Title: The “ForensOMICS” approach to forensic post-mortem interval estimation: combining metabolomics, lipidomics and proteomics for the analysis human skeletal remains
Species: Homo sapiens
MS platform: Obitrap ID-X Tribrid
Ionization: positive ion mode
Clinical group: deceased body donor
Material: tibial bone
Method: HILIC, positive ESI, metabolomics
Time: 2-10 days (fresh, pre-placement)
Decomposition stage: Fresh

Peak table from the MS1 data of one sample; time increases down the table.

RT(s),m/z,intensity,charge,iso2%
447,476.2129,8.2e4,1,-
447,126.0545,2.6e5,-,-
447,570.2867,5.8e4,-,-
447,229.1651,5.5e4,-,-
448,385.2441,9.5e4,-,-
449,387.2599,1.1e5,-,-
450,483.2550,6.2e4,-,-
450,143.1174,1.4e5,-,-
450,582.2904,8.5e4,1,-
451,270.1916,8.1e4,-,-
453,200.1388,2.2e5,-,-
453,274.1502,1.7e5,-,-
453,371.2034,5.5e4,-,-
453,173.4588,9.2e4,-,-
454,442.2287,5.0e4,-,-
454,373.2442,5.2e4,-,-
456,735.2943,7.1e4,1,-
456,470.8107,1.5e5,1,-
456,285.1913,6.8e4,-,-
457,118.0858,2.3e5,-,-
457,173.4590,1.8e5,-,-
457,157.1079,8.0e4,-,-
458,509.3336,1.4e5,1,-
458,363.2134,9.7e4,-,-
458,140.0814,7.9e4,-,-
458,621.7686,5.2e4,-,-
459,152.0562,2.1e5,-,-
459,145.1331,5.8e4,-,-
461,115.0862,2.9e5,-,-
461,155.0923,8.6e4,-,-
461,185.1279,3.2e5,1,-
461,563.0669,6.3e4,-,-
461,270.1916,5.7e4,-,-
461,541.2718,5.4e4,-,-
461,336.1909,5.1e4,-,-
462,429.2448,2.4e5,1,-
462,256.1760,2.0e5,-,-
462,367.1608,1.8e5,-,-
462,173.4586,1.6e5,-,-
462,284.1706,1.2e5,-,-
462,296.1233,7.5e4,-,-
462,173.4619,7.4e4,-,-
462,442.2401,7.3e4,-,-
462,414.2819,6.3e4,-,-
462,281.9037,6.1e4,-,-
462,295.1393,5.7e4,-,-
462,498.2183,5.5e4,-,-
462,290.0850,5.3e4,-,-
463,129.1018,7.3e4,-,-
463,371.2034,3.1e5,1,-
464,315.2130,5.3e4,-,-
464,572.2310,2.4e5,1,-
464,603.1607,6.8e4,1,-
464,594.2130,6.6e4,-,-
464,244.1760,5.2e4,-,-
466,297.1913,2.3e5,1,-
466,210.1231,1.7e5,-,-
466,595.3070,1.6e5,1,-
466,173.4590,1.3e5,-,-
466,306.8913,8.9e4,-,-
466,328.1606,7.6e4,-,-
466,444.2806,5.8e4,-,-
466,540.2762,5.4e4,-,-
468,285.1912,5.0e4,-,-
470,182.9846,5.0e4,-,-
471,131.1175,7.9e4,-,-
471,430.2650,7.3e4,-,-
471,288.1910,1.4e5,-,-
471,611.3134,5.7e4,1,-
472,258.1804,5.7e4,-,-
473,230.1605,8.4e4,-,-
473,383.1923,7.4e4,-,-
473,240.1335,8.1e4,-,-
474,313.1498,1.6e5,1,-
474,141.9581,8.5e4,-,-
474,335.1317,5.2e4,-,-
475,230.1856,1.8e5,1,-
475,173.4614,5.0e4,-,-
476,550.0618,5.5e4,-,-
476,147.0760,8.3e4,-,-
477,709.0706,1.6e5,1,-
477,444.0558,1.2e5,1,-
477,391.0531,1.1e5,-,-
477,499.0558,9.6e4,-,-
477,289.0402,7.9e4,-,-
477,497.0588,7.2e4,-,-
477,395.0469,7.2e4,-,-
478,340.0466,3.6e5,-,-
478,285.0461,3.3e5,-,-
478,711.0678,3.2e5,1,-
478,336.0522,2.3e5,-,-
478,283.0491,2.3e5,-,-
478,287.0432,2.3e5,-,-
478,717.0588,1.8e5,1,45
478,446.0529,1.5e5,1,65
478,552.0586,1.4e5,-,-
478,342.0436,1.4e5,-,-
478,179.0400,1.2e5,-,-
478,177.0430,1.2e5,-,-
478,393.0501,1.1e5,-,-
478,553.0572,1.0e5,-,-
478,551.0601,8.3e4,-,-
478,501.0528,7.1e4,-,-
478,874.0704,6.8e4,-,-
478,873.0717,6.4e4,-,-
478,872.0733,5.9e4,-,-
478,554.0557,1.2e5,1,30
478,875.0685,6.6e4,1,-
480,157.1079,1.7e5,-,-
480,343.0051,6.1e4,-,-
480,145.0967,3.0e5,1,-
482,643.4045,6.9e4,-,-
482,583.3226,5.5e4,-,-
482,245.1852,5.0e4,-,-
482,141.9581,1.2e5,-,-
482,182.9846,5.4e4,-,-
483,159.1123,3.6e5,1,-
483,229.1540,5.1e4,-,-
483,140.0814,1.4e5,-,-
483,123.0548,1.2e5,-,-
483,129.1018,5.1e4,-,-
484,570.2869,5.0e4,-,-
484,112.8953,1.2e5,-,-
484,468.2806,6.1e4,-,-
485,297.1315,1.0e5,-,-
485,264.8437,6.6e4,-,-
486,585.2869,8.9e4,1,-
486,226.0233,6.2e4,-,-
486,448.1583,5.4e4,-,-
486,510.7819,5.3e4,-,-
486,735.9832,5.2e4,2,-
486,758.4977,5.1e4,-,-
486,309.1313,5.0e4,-,-
486,280.8175,9.8e4,-,-
486,133.1048,9.3e4,-,-
486,746.4479,7.7e4,-,-
486,532.7009,6.6e4,-,-
486,282.8151,6.4e4,-,-
486,393.9463,5.9e4,-,-
487,534.6987,7.4e4,-,-
487,254.1603,3.0e5,1,-
487,661.8029,8.4e4,-,-
487,694.6778,8.1e4,-,-
487,384.1874,6.1e4,-,-
487,612.7152,5.9e4,-,-
487,946.5609,5.6e4,-,-
488,146.1049,6.4e4,-,-
489,798.6096,6.6e4,-,-
489,626.6907,2.6e5,1,66
489,794.6128,2.4e5,1,83
489,878.5736,1.8e5,1,-
489,409.9201,1.7e5,-,-
489,497.2349,1.4e5,1,-
489,365.1569,1.4e5,-,-
489,124.9222,1.4e5,-,-
489,541.2606,1.1e5,1,-
489,374.8082,1.1e5,-,-
489,724.4348,1.1e5,2,-
489,321.1301,1.0e5,-,-
489,208.0130,9.3e4,-,-
489,233.0779,8.7e4,-,-
489,629.3125,8.2e4,-,-
489,636.3825,7.8e4,2,-
489,702.4212,7.4e4,1,-
489,422.1430,7.1e4,-,-
489,790.4740,6.6e4,2,-
489,614.3692,6.3e4,2,-
489,294.8426,6.2e4,-,-
489,183.0524,6.0e4,-,-
489,714.6485,5.9e4,-,-
489,577.8415,5.8e4,2,-
489,644.3800,5.2e4,2,-
489,592.3563,5.0e4,2,-
490,710.6519,2.9e5,1,73
490,880.5722,2.0e5,1,33
490,526.7559,1.9e5,-,-
490,453.2088,1.9e5,1,-
490,409.1829,1.8e5,1,-
490,313.8515,1.6e5,-,-
490,962.5348,1.6e5,1,87
490,680.4084,1.1e5,2,-
490,546.7263,1.1e5,-,-
490,702.9236,1.1e5,-,-
490,610.7169,1.0e5,-,-
490,647.9313,9.3e4,2,-
490,528.7542,9.0e4,-,-
490,625.9178,8.7e4,2,-
490,658.3957,8.4e4,1,-
490,862.5993,7.9e4,-,-
490,768.9619,7.6e4,1,-
490,212.0790,7.2e4,-,-
490,481.7740,7.2e4,-,-
490,277.1039,7.1e4,-,-
490,397.8131,6.9e4,-,-
490,268.1049,6.7e4,-,-
490,966.5317,6.6e4,-,-
490,746.9493,6.5e4,-,-
490,559.8786,6.1e4,2,-
490,354.8158,6.1e4,-,-
490,834.4995,5.9e4,1,-
490,812.9875,5.9e4,-,-
490,633.9154,5.9e4,-,-
490,603.9049,5.8e4,1,-
490,754.4451,5.6e4,2,-
490,780.5101,5.5e4,-,-
490,710.4184,5.3e4,1,-
490,732.4321,5.2e4,2,-
490,778.6388,8.6e4,-,-
490,864.5979,5.3e4,-,-
490,780.6373,5.1e4,-,-
491,281.0081,7.4e4,-,-
491,691.9569,6.3e4,2,-
491,173.4585,6.1e4,-,-
491,669.9442,5.9e4,1,-
491,696.6762,5.5e4,-,-
491,280.1050,2.5e5,1,8
491,442.7952,1.1e5,-,-
491,358.8340,7.6e4,-,-
492,274.8725,2.2e5,-,-
492,188.0701,2.0e5,1,-
492,190.9114,7.2e4,-,-
492,276.8706,5.3e4,-,-
493,205.0966,1.2e5,-,-
493,510.7821,5.1e4,-,-
493,242.1492,2.9e5,1,-
494,297.1315,6.1e4,-,-
494,368.1692,6.0e4,-,-
494,258.8986,5.6e4,-,-
495,186.1119,2.2e5,1,-
495,414.1978,5.9e4,-,-
496,410.2029,1.0e5,1,-
496,230.1604,7.9e4,-,-
497,481.2397,1.3e5,1,-
497,203.1384,1.4e5,-,-
498,313.1974,1.0e5,-,-
498,139.9874,8.5e4,-,-
499,118.0858,2.3e5,-,-
499,169.0966,5.3e4,-,-
500,131.1174,2.2e5,-,-
500,114.0909,1.4e5,-,-
501,681.4925,2.7e5,-,-
501,126.0545,2.4e5,-,-
501,216.1336,2.1e5,1,-
501,726.0207,2.0e5,-,-
501,704.0075,2.0e5,2,-
501,748.0334,1.9e5,-,-
501,593.9423,1.9e5,1,-
501,520.3315,1.8e5,1,-
501,659.9815,1.8e5,-,-
501,549.4145,1.7e5,2,-
501,667.4772,1.6e5,-,-
501,711.5031,1.5e5,-,-
501,242.1604,1.4e5,-,-
501,329.1446,1.2e5,-,-
501,527.4014,1.2e5,-,-
501,601.4380,1.2e5,-,-
501,579.4249,1.2e5,-,-
501,638.4698,1.1e5,-,-
501,755.5290,1.0e5,-,-
501,835.5839,1.0e5,-,-
501,733.5164,9.6e4,-,-
501,301.1973,8.8e4,-,-
501,557.9135,8.6e4,-,-
501,814.0726,8.5e4,-,-
501,462.2339,8.3e4,-,-
501,652.4098,8.0e4,1,-
501,513.3858,7.6e4,-,-
501,238.1154,6.9e4,-,-
501,572.4306,6.8e4,-,-
501,858.0986,6.5e4,-,-
501,740.4618,6.4e4,-,-
501,643.4046,6.3e4,2,-
501,141.0766,5.7e4,-,-
501,254.1127,5.7e4,-,-
501,552.6843,5.2e4,-,-
501,567.0254,5.2e4,-,-
501,522.9994,5.1e4,3,-
503,118.0858,3.0e5,-,-
503,615.4534,2.4e5,-,-
503,637.4667,2.4e5,-,-
503,645.4641,1.8e5,-,-
503,769.5449,1.4e5,2,-
503,557.4118,1.3e5,-,-
503,254.1602,1.0e5,-,-
503,345.2125,9.4e4,-,-
503,579.9265,9.1e4,-,-
503,712.0049,9.0e4,-,-
503,535.3988,8.8e4,-,-
503,342.2125,7.6e4,-,-
503,368.2288,7.1e4,-,-
503,303.8828,6.8e4,-,-
503,301.1861,6.7e4,-,-
503,106.0859,6.6e4,-,-
503,327.2005,6.6e4,-,-
503,550.4174,6.5e4,-,-
503,406.2191,6.4e4,-,-
503,672.3661,6.2e4,-,-
503,178.0527,6.1e4,-,-
503,393.2095,6.0e4,-,-
503,709.9456,5.5e4,-,-
503,537.6750,5.4e4,-,-
503,766.4071,5.4e4,2,-
503,879.6098,5.3e4,-,-
503,511.2496,5.1e4,-,-
503,578.0768,5.0e4,-,-
503,816.6384,5.0e4,1,-
504,104.1066,8.0e4,-,-
505,659.4798,2.8e5,1,-
505,703.5059,2.5e5,-,-
505,432.2796,2.2e5,-,-
505,681.9945,2.2e5,-,-
505,388.2539,1.9e5,1,-
505,637.9684,1.8e5,-,-
505,615.9552,1.7e5,-,-
505,791.5578,1.6e5,1,-
505,623.4509,1.4e5,2,-
505,216.1448,1.1e5,-,-
505,329.2286,1.0e5,-,-
505,645.9658,9.8e4,1,-
505,726.5222,9.4e4,-,-
505,486.2661,8.9e4,1,-
505,426.1978,8.8e4,-,-
505,601.9398,8.3e4,-,-
505,770.5477,8.2e4,-,-
505,709.4432,7.9e4,-,-
505,836.0854,7.1e4,2,-
505,687.4305,6.8e4,2,-
505,416.2848,6.3e4,-,-
505,627.3080,6.0e4,-,-
505,293.1575,6.0e4,-,-
505,668.3342,5.8e4,-,-
505,435.2228,5.7e4,-,-
505,621.3915,5.6e4,-,-
505,800.0568,5.6e4,2,-
505,300.2008,5.6e4,-,-
505,484.2391,5.4e4,-,-
505,152.0701,5.4e4,-,-
505,775.4825,5.3e4,2,-
505,477.3090,5.1e4,-,-
505,592.7526,5.0e4,-,-
505,731.9584,5.0e4,2,-
506,441.2084,3.4e5,1,-
506,126.0545,2.5e5,1,-
506,271.1756,1.9e5,1,-
506,463.1904,1.9e5,1,-
506,284.2060,6.3e4,-,-
506,948.7168,5.8e4,-,-
506,538.0094,5.5e4,-,-
506,558.4167,5.1e4,-,-
506,119.0891,1.4e5,-,-
507,226.1543,9.3e4,-,-
508,747.5321,1.7e5,-,-
508,354.2130,1.6e5,-,-
508,400.1822,1.3e5,-,-
508,173.4614,1.0e5,-,-
508,682.4959,9.3e4,-,-
508,372.2589,8.4e4,-,-
508,696.4359,7.6e4,-,-
508,904.6901,7.1e4,-,-
508,376.1954,6.6e4,-,-
508,690.4933,6.3e4,-,-
508,460.3110,5.7e4,-,-
508,240.1798,5.5e4,-,-
508,552.3509,5.4e4,-,-
509,813.5709,9.8e4,-,-
509,200.1136,7.0e4,-,-
509,372.2236,5.3e4,-,-
510,476.3056,2.1e5,-,-
510,344.2274,1.5e5,-,-
510,564.3575,1.4e5,1,-
510,689.4901,1.3e5,-,-
510,792.0596,1.2e5,-,-
510,777.5424,7.8e4,2,-
510,328.2320,7.7e4,-,-
510,616.4573,7.0e4,-,-
510,508.3245,6.4e4,-,-
510,398.2393,5.9e4,-,-
510,705.3192,5.7e4,-,-
510,349.1832,5.5e4,-,-
510,386.2391,5.1e4,-,-
511,370.1720,8.1e4,-,-
511,596.3028,5.4e4,-,-
512,200.1388,2.0e5,1,-
512,512.2457,7.4e4,1,-
513,413.2504,5.8e4,-,-
513,126.0545,2.1e5,-,-
513,609.2978,9.6e4,1,-
513,244.1649,7.6e4,-,-
513,734.0179,7.4e4,-,-
514,631.2798,6.1e4,-,-
514,538.2611,9.7e4,1,-
514,345.1440,9.1e4,1,-
516,313.1975,5.6e4,-,-
516,285.1914,5.3e4,-,-
516,184.9850,1.8e5,-,-
516,306.8919,9.2e4,-,-
516,583.2823,6.8e4,-,-
516,186.9804,6.6e4,-,-
516,161.9691,6.4e4,-,-
516,140.9953,5.6e4,-,-
